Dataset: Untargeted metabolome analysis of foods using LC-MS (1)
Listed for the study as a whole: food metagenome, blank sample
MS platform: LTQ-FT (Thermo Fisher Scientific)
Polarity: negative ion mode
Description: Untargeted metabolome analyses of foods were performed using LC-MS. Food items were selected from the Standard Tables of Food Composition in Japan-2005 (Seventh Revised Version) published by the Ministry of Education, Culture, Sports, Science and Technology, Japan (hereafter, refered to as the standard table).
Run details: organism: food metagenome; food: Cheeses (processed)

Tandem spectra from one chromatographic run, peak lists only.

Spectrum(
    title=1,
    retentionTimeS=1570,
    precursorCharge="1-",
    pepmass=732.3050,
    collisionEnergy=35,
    ions=[(369.3538,0.058),(467.3296,0.087),(696.3639,0.056),(714.3091,1.000)]
)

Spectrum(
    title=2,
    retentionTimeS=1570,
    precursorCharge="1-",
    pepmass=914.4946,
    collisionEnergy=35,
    ions=[(336.3353,0.064),(354.2548,0.357),(451.2668,0.197),(469.3818,0.046),(539.4634,0.053),(557.3915,0.103),(558.5120,0.044),(636.4940,0.069),(654.5056,0.944),(711.4366,1.000),(783.4625,0.076),(896.5054,0.545),(897.5805,0.130)]
)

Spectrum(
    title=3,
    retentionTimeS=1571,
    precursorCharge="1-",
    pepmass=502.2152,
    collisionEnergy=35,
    ions=[(369.3049,0.118),(466.3390,0.069),(467.2983,0.100),(484.2634,1.000)]
)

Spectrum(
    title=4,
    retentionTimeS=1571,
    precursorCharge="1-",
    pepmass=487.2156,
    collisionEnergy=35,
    ions=[(224.0461,0.461),(259.1986,0.197),(337.3743,0.042),(338.1927,0.095),(355.2458,1.000),(356.2029,0.341),(373.3250,0.068),(452.3576,0.091),(453.2726,0.072),(469.2264,0.724),(470.2492,0.845)]
)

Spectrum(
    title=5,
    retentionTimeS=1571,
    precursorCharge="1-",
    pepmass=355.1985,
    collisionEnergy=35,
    ions=[(126.9568,0.151),(128.0051,0.100),(145.0100,0.167),(209.1070,0.083),(311.3740,0.072),(337.2292,1.000)]
)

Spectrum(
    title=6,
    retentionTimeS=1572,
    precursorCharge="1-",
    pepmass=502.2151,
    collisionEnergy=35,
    ions=[(369.2797,0.135),(466.2448,0.067),(467.3431,0.107),(484.2451,1.000)]
)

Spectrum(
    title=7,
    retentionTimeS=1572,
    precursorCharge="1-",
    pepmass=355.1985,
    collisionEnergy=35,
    ions=[(126.9702,0.131),(127.9381,0.100),(144.9779,0.122),(209.1711,0.077),(311.3011,0.052),(337.2187,1.000)]
)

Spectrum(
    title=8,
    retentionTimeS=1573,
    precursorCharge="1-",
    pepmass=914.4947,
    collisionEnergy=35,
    ions=[(336.3438,0.067),(354.2923,0.384),(451.3493,0.215),(469.4699,0.052),(539.4957,0.054),(557.4447,0.133),(636.3984,0.066),(654.4428,0.984),(711.4048,1.000),(783.5886,0.049),(896.4684,0.507),(897.5207,0.116)]
)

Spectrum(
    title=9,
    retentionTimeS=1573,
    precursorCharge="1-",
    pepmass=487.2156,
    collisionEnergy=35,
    ions=[(224.1339,0.428),(242.1068,0.049),(259.2355,0.177),(338.2548,0.106),(355.2441,1.000),(356.2483,0.329),(373.0776,0.059),(452.2728,0.070),(453.2036,0.088),(468.4544,0.061),(469.3360,0.670),(470.2581,0.722)]
)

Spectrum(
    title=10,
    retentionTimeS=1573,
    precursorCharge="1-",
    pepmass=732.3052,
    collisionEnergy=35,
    ions=[(369.2720,0.055),(467.2641,0.087),(696.3138,0.045),(714.3406,1.000),(715.3487,0.330)]
)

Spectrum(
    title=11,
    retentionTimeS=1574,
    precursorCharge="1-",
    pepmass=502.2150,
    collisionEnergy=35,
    ions=[(369.2519,0.118),(466.2825,0.077),(467.2664,0.107),(484.2519,1.000)]
)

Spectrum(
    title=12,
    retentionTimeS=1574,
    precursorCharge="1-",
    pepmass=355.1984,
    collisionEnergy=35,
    ions=[(126.9706,0.133),(128.0494,0.109),(144.9944,0.145),(209.2301,0.062),(311.2370,0.059),(337.2446,1.000)]
)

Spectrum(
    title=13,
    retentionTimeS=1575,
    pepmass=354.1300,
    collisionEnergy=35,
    ions=[(127.9145,1.000),(146.0073,0.122),(225.1447,0.182),(262.0571,0.141),(336.1826,0.098)]
)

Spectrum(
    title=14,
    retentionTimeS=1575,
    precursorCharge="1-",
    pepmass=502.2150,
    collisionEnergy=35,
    ions=[(369.3010,0.076),(466.3689,0.052),(467.3269,0.095),(484.2909,1.000),(485.2367,0.172)]
)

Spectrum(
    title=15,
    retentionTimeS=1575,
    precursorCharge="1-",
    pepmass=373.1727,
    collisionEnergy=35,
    ions=[(145.0885,0.127),(210.0939,0.100),(224.1487,0.296),(227.1748,0.043),(242.0993,0.266),(337.1242,0.047),(338.1330,0.045),(355.2083,1.000),(356.1840,0.603)]
)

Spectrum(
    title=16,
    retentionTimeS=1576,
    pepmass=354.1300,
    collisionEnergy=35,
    ions=[(127.9331,1.000),(145.9576,0.122),(225.1411,0.202),(262.1799,0.111),(336.1464,0.101)]
)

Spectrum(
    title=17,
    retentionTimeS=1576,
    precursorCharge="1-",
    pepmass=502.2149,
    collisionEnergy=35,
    ions=[(369.2672,0.086),(370.3310,0.084),(466.3387,0.053),(467.2953,0.147),(468.2766,0.099),(484.2993,1.000),(485.2786,0.921)]
)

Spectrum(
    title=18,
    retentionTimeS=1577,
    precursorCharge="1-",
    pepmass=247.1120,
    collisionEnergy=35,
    ions=[(147.9736,0.045),(155.1180,0.118),(199.0827,1.000)]
)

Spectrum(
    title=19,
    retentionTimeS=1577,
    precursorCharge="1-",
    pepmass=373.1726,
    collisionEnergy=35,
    ions=[(145.0027,0.107),(210.1411,0.096),(224.0849,0.343),(227.0713,0.041),(242.0256,0.285),(337.2263,0.048),(338.1928,0.041),(355.2249,1.000),(356.1963,0.679)]
)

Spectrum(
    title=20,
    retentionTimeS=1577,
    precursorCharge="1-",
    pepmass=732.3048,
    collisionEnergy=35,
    ions=[(369.2585,0.051),(467.2705,0.085),(696.3017,0.046),(714.3858,1.000),(715.3721,0.331)]
)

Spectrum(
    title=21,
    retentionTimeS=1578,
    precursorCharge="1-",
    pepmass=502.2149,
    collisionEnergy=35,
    ions=[(369.3221,0.099),(370.3168,0.085),(466.3321,0.044),(467.2990,0.142),(468.3026,0.085),(484.2936,1.000),(485.2985,0.812)]
)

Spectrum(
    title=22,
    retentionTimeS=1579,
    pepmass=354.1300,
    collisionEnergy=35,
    ions=[(127.9512,1.000),(146.0140,0.113),(225.1663,0.179),(262.1649,0.156),(263.1696,0.045),(336.0849,0.092)]
)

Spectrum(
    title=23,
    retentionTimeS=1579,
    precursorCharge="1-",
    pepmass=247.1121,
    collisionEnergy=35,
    ions=[(147.9653,0.046),(155.1307,0.124),(199.0748,1.000),(203.2251,0.041)]
)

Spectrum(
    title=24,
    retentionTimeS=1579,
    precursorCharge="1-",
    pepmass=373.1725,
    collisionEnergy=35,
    ions=[(145.0854,0.113),(210.1035,0.096),(224.0641,0.285),(227.1403,0.048),(242.1067,0.273),(337.1880,0.054),(338.1949,0.046),(355.2301,1.000),(356.1977,0.677)]
)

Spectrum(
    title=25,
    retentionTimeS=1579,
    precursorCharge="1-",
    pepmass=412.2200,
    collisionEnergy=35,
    ions=[(126.9604,0.061),(209.2443,0.054),(224.1093,0.081),(242.1048,0.320),(248.2166,0.170),(266.1812,1.000),(394.2197,0.161)]
)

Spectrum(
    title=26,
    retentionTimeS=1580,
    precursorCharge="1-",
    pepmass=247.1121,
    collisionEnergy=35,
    ions=[(148.0528,0.051),(155.1232,0.109),(199.1022,1.000)]
)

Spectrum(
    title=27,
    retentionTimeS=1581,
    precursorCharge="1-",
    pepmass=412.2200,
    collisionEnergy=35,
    ions=[(127.0284,0.070),(198.1778,0.056),(209.1745,0.084),(224.1225,0.076),(242.1848,0.332),(248.1034,0.158),(266.1841,1.000),(368.4227,0.043),(394.2280,0.172)]
)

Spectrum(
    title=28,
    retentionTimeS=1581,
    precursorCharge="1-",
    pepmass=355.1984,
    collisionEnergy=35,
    ions=[(126.9864,0.152),(127.9934,0.054),(145.0207,0.167),(209.1927,0.081),(311.3094,0.057),(337.2731,1.000),(338.3704,0.176)]
)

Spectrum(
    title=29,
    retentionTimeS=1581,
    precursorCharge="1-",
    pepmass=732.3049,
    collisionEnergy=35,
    ions=[(369.2971,0.055),(467.2755,0.085),(696.3755,0.045),(714.3365,1.000),(715.3768,0.327)]
)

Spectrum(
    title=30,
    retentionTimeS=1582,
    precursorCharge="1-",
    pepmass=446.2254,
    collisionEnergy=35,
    ions=[(217.0802,0.083),(372.3400,0.205),(402.2618,0.373),(416.2778,1.000),(428.1800,0.126)]
)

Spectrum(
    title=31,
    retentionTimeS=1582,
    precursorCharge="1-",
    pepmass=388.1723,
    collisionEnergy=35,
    ions=[(127.9458,0.295),(146.0103,0.090),(241.1370,0.668),(259.2414,1.000),(370.2594,0.727)]
)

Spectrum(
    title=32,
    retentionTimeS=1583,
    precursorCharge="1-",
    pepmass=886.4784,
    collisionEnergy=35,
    ions=[(842.5078,1.000)]
)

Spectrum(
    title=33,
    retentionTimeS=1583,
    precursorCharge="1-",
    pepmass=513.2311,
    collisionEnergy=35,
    ions=[(300.2283,0.046),(327.2260,0.082),(366.2534,0.112),(367.3096,0.042),(384.2538,1.000)]
)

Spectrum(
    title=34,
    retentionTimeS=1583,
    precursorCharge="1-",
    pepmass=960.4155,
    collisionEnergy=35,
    ions=[(690.4527,0.053),(787.4618,0.082),(831.3589,0.055),(861.4565,0.048),(872.4611,0.128),(898.4427,0.117),(916.4025,1.000),(942.4183,0.077)]
)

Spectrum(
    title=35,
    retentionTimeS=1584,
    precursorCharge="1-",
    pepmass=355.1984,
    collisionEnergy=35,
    ions=[(126.9944,0.148),(128.0053,0.049),(145.0153,0.162),(209.1694,0.078),(311.2937,0.053),(337.2734,1.000),(338.2500,0.139)]
)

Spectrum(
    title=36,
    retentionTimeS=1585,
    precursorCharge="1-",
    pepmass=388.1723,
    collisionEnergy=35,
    ions=[(127.9522,0.245),(145.9854,0.081),(241.1484,0.635),(259.1387,1.000),(369.1956,0.057),(370.1992,0.599)]
)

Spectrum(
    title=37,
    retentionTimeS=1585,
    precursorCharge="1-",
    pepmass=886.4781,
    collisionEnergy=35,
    ions=[(842.5134,1.000)]
)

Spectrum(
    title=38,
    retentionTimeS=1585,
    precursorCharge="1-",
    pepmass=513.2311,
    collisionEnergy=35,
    ions=[(300.1539,0.046),(327.2963,0.082),(366.2563,0.116),(367.2975,0.051),(384.2190,1.000),(495.2017,0.041),(496.2734,0.053)]
)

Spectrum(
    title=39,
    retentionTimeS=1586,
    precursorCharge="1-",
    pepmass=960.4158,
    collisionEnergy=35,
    ions=[(690.4465,0.055),(787.4077,0.077),(831.4495,0.052),(861.4537,0.044),(872.4230,0.148),(898.4584,0.112),(916.4131,1.000),(942.4389,0.071)]
)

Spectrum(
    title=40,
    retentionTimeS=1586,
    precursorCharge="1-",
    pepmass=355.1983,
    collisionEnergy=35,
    ions=[(126.9732,0.165),(127.9892,0.060),(145.0004,0.186),(209.1655,0.071),(311.3022,0.047),(337.2394,1.000),(338.2442,0.242)]
)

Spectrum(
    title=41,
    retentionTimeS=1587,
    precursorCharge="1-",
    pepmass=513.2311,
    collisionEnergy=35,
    ions=[(300.1537,0.043),(327.1718,0.081),(366.2068,0.125),(384.2622,1.000),(495.2078,0.046),(496.3307,0.044)]
)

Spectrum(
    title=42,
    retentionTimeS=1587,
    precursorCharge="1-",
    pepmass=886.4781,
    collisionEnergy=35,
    ions=[(842.4869,1.000)]
)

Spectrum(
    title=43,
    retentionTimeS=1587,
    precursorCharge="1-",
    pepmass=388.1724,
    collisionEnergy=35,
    ions=[(127.9789,0.221),(145.9903,0.069),(241.1770,0.671),(259.1011,1.000),(369.1775,0.042),(370.2629,0.712)]
)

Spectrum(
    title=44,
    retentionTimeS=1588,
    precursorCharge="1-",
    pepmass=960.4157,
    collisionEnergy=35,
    ions=[(690.3394,0.045),(787.3597,0.087),(831.4682,0.059),(872.4981,0.132),(898.4824,0.110),(916.4014,1.000),(942.3801,0.074)]
)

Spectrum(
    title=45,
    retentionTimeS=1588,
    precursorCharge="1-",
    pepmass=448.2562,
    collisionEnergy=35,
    ions=[(145.0120,0.295),(152.9724,0.057),(186.0002,1.000),(202.0914,0.305),(245.1714,0.096),(258.1882,0.090),(262.2730,0.053),(263.2037,0.107),(288.2442,0.832),(302.2505,0.109),(332.3687,0.102),(349.2523,0.046),(403.2650,0.222),(404.4202,0.190),(417.2497,0.581),(418.2776,0.112),(429.3062,0.060),(430.2957,0.103)]
)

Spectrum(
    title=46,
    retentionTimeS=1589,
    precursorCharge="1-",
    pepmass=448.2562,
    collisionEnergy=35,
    ions=[(145.0230,0.326),(153.0180,0.057),(186.0274,1.000),(202.1999,0.304),(245.2409,0.114),(258.1317,0.132),(262.1650,0.065),(263.2222,0.072),(288.2861,0.673),(302.2319,0.106),(332.3353,0.141),(349.3297,0.059),(373.3710,0.040),(403.2587,0.139),(404.4407,0.142),(417.3126,0.307),(418.2654,0.065),(429.2522,0.069),(430.3022,0.105)]
)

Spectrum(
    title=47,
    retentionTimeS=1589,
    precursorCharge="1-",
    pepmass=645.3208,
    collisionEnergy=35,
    ions=[(571.3922,0.044),(601.3893,1.000)]
)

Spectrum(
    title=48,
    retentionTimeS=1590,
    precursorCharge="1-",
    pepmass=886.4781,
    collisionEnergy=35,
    ions=[(842.5317,1.000),(843.5101,0.424)]
)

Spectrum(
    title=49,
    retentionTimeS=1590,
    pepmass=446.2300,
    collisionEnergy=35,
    ions=[(217.0927,0.074),(372.3114,0.167),(402.2294,0.360),(416.2656,1.000),(428.2344,0.105)]
)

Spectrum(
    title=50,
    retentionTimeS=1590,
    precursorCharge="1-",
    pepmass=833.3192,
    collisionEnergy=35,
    ions=[(522.3290,0.072),(717.3790,0.050),(718.4985,0.065),(735.4305,1.000)]
)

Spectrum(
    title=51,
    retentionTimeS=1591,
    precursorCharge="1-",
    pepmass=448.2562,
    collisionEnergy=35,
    ions=[(145.0522,0.291),(153.0835,0.052),(186.0493,1.000),(202.0901,0.249),(245.2047,0.095),(258.1885,0.100),(262.3163,0.062),(263.2097,0.063),(288.2668,0.518),(302.0819,0.065),(332.2341,0.085),(349.2491,0.049),(403.2854,0.068),(404.3253,0.069),(417.2581,0.199),(418.3547,0.054),(430.3741,0.118)]
)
